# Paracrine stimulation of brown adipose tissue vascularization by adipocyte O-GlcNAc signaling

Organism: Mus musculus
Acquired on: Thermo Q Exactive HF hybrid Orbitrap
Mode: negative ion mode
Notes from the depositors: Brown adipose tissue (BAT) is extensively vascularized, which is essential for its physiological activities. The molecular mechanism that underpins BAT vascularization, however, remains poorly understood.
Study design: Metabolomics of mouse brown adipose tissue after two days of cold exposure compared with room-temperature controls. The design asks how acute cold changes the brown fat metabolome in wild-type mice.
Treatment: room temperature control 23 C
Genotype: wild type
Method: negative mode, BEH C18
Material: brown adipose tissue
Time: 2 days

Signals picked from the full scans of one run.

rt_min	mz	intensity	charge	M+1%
12.72	880.6114	1.8e4	1	53
12.73	393.1716	1.8e4	-	-
12.73	806.4984	1.3e4	1	46
12.75	738.5101	7.9e4	-	-
12.75	858.5313	2.0e4	-	-
12.75	143.0348	1.5e4	-	-
12.76	773.5377	3.6e4	1	50
12.76	361.1630	2.0e4	-	-
12.76	924.5011	1.2e4	-	-
12.77	129.0193	1.8e4	-	-
12.77	379.1560	1.8e4	-	-
12.79	856.5153	3.4e4	1	49
12.79	527.4461	2.6e4	1	44
12.79	792.5578	2.1e4	1	55
12.82	828.5790	1.5e5	1	44
12.82	157.0119	1.0e5	-	-
12.82	896.5670	2.9e4	1	46
12.82	142.9963	1.5e4	-	-
12.83	100.9336	1.6e5	-	-
12.83	248.9603	1.4e5	1	5
12.83	115.9207	1.2e5	-	-
12.83	174.0020	8.6e4	-	-
12.83	180.9731	8.1e4	-	-
12.83	316.9478	8.0e4	-	-
12.83	771.5219	4.7e4	1	44
12.83	265.1476	4.1e4	1	14
12.83	740.5265	2.6e4	1	50
12.83	384.9353	2.5e4	-	-
12.83	133.9918	1.7e4	-	-
12.83	144.9235	1.7e4	-	-
12.83	254.9885	1.7e4	-	-
12.83	238.9315	1.7e4	-	-
12.83	101.9338	1.6e4	-	-
12.83	133.0507	1.4e4	-	-
12.83	116.9209	1.3e4	-	-
12.83	452.9226	1.3e4	-	-
12.84	110.9758	1.2e5	-	-
12.84	220.9654	5.2e4	-	-
12.84	130.9442	5.1e4	-	-
12.84	288.9527	5.1e4	-	-
12.84	356.9403	3.8e4	-	-
12.84	424.9276	2.0e4	-	-
12.84	328.9454	1.7e4	-	-
12.86	254.9167	1.2e5	-	-
12.86	186.9295	1.1e5	-	-
12.86	145.0507	7.8e4	-	-
12.86	216.9093	6.2e4	-	-
12.86	322.9042	6.0e4	-	-
12.86	225.0615	4.7e4	-	-
12.86	117.0194	4.5e4	-	-
12.86	260.8731	4.2e4	-	-
12.86	132.0303	3.9e4	-	-
12.86	195.0510	3.1e4	-	-
12.86	181.9377	3.0e4	-	-
12.86	98.9559	2.8e4	-	-
12.86	390.8918	2.8e4	-	-
12.86	328.8606	2.6e4	-	-
12.86	343.9947	2.6e4	-	-
12.86	238.8912	2.6e4	-	-
12.86	308.0985	2.4e4	-	-
12.86	271.9068	2.0e4	-	-
12.86	260.9578	1.8e4	-	-
12.86	270.8904	1.6e4	-	-
12.86	396.8482	1.6e4	-	-
12.86	244.8878	1.5e4	-	-
12.86	430.8840	1.4e4	-	-
12.86	115.0037	1.3e4	-	-
12.86	138.9707	1.3e4	-	-
12.86	339.8944	1.2e4	-	-
12.87	133.0143	6.1e4	-	-
12.87	147.0300	4.2e4	-	-
12.87	111.0088	2.6e4	-	-
12.87	205.0353	2.1e4	-	-
12.87	196.9761	1.6e4	-	-
12.87	154.0623	1.4e4	-	-
12.88	191.0198	1.9e5	1	6
12.88	122.9696	2.4e4	-	-
12.88	78.9590	2.3e4	-	-
12.88	103.0037	1.9e4	-	-
12.89	354.9246	2.8e4	-	-
12.89	165.0234	1.7e4	-	-
12.89	162.8935	1.4e4	-	-
12.90	218.9498	3.3e4	-	-
12.90	286.9370	3.1e4	-	-
12.90	322.9137	2.6e4	-	-
12.90	390.9010	2.0e4	-	-
12.90	422.9120	1.6e4	-	-
12.90	490.8991	1.4e4	-	-
12.91	102.9568	5.8e4	-	-
12.91	254.9262	3.5e4	-	-
12.91	164.9571	2.6e4	-	-
12.91	98.9719	1.3e4	-	-
12.93	129.9758	2.5e5	-	-
12.93	137.0244	2.2e4	-	-
12.93	104.9539	1.9e4	-	-
12.94	226.9659	1.2e4	-	-
12.95	121.9441	2.2e4	-	-
12.95	165.0152	1.2e4	-	-
12.96	174.9561	1.1e5	-	-
12.97	249.9967	2.7e4	-	-
12.99	310.9308	1.3e4	-	-
13.04	101.0244	8.0e4	-	-
13.04	116.9286	5.0e4	-	-
13.04	137.0245	1.9e4	-	-
13.04	248.9092	1.5e4	-	-
13.06	161.0457	8.6e4	-	-
13.06	134.8948	3.5e4	-	-
13.06	181.9473	1.4e4	-	-
13.07	96.9696	6.8e4	-	-
13.07	179.0561	1.8e4	-	-
13.10	147.0300	1.9e4	-	-
13.12	75.0087	1.1e5	-	-
13.12	143.9157	3.9e4	-	-
13.16	161.0457	8.9e4	-	-
13.16	145.0507	1.9e4	-	-
13.16	171.9106	1.5e4	-	-
13.20	126.9051	7.0e4	-	-
13.21	122.0248	8.6e4	-	-
13.22	179.0561	1.6e4	-	-
13.23	75.0087	1.4e5	-	-
13.24	96.9696	6.7e4	-	-
13.24	137.0245	2.0e4	-	-
13.29	75.0087	2.2e5	-	-
13.30	130.9923	8.7e4	-	-
13.30	122.0248	8.5e4	-	-
13.30	88.9880	7.4e4	-	-
13.31	158.9787	7.9e4	-	-
13.32	101.0244	9.5e4	-	-
13.34	126.9051	8.7e4	-	-
13.36	96.9696	5.5e4	-	-
13.39	75.0087	2.7e5	-	-
13.40	126.9051	1.1e5	-	-
13.41	158.9786	8.8e4	-	-
13.43	88.9880	1.1e5	1	3
13.43	130.9837	1.9e4	-	-
13.45	126.9051	1.1e5	-	-
13.46	88.9880	1.4e5	-	-
13.46	105.0193	4.5e4	-	-
13.46	179.0561	1.3e4	-	-
13.47	158.9787	9.7e4	1	4
13.47	99.9258	3.0e4	-	-
13.47	116.0717	5.7e4	-	-
13.50	160.9762	1.4e4	-	-
13.52	88.9880	1.3e5	-	-
13.52	112.9857	7.3e4	-	-
13.52	145.0507	1.5e4	-	-
13.53	126.9051	1.3e5	-	-
13.53	122.0248	9.1e4	-	-
13.55	101.0244	9.6e4	-	-
13.56	124.0404	6.9e4	-	-
13.56	146.9614	5.4e4	-	-
13.57	161.0457	8.3e4	-	-
13.58	179.0561	1.4e4	-	-
13.62	94.0298	1.9e4	-	-
13.62	145.0507	1.4e4	-	-
13.65	121.0296	1.7e5	-	-
13.65	130.0874	8.6e4	-	-
13.67	112.9857	7.7e4	-	-
13.68	122.0248	9.9e4	-	-
13.68	159.9794	1.3e4	1	19
13.69	146.9614	6.2e4	-	-
13.72	179.0561	1.4e4	-	-
13.72	88.9880	1.1e5	-	-
13.77	145.0507	1.4e4	-	-
13.78	130.0874	8.1e4	-	-
13.78	99.9258	3.0e4	-	-
13.78	179.0561	1.3e4	-	-
13.81	143.9157	4.2e4	-	-
13.82	88.9880	1.0e5	-	-
13.83	145.0507	1.5e4	-	-
13.84	75.0087	2.8e5	-	-
13.86	146.9614	6.4e4	-	-
13.87	75.0087	3.0e5	-	-
13.87	88.9880	1.1e5	-	-
13.88	112.9857	7.8e4	-	-
13.88	146.9614	6.6e4	-	-
13.91	75.0087	2.3e5	-	-
13.92	130.0874	8.3e4	-	-
13.92	179.0561	1.5e4	-	-
13.94	99.9258	2.7e4	-	-
13.95	145.0507	1.3e4	-	-
14.01	75.0087	2.8e5	-	-
14.01	88.9880	8.2e4	-	-
14.01	130.9923	8.0e4	-	-
14.02	101.0244	9.7e4	-	-
14.03	208.9364	2.0e4	-	-
14.04	161.0457	8.9e4	-	-
14.05	146.9614	6.9e4	-	-
14.06	145.0507	1.6e4	-	-
14.06	130.0874	8.3e4	-	-
14.10	112.9857	7.9e4	-	-
14.10	99.9258	2.8e4	-	-
14.11	88.9880	8.7e4	-	-
14.11	101.0244	8.6e4	-	-
14.12	145.0507	1.4e4	-	-
14.13	105.0193	3.7e4	-	-
14.14	101.0244	9.2e4	-	-
14.14	161.0457	8.8e4	-	-
14.15	130.9923	8.5e4	-	-
14.16	122.0248	1.1e5	-	-
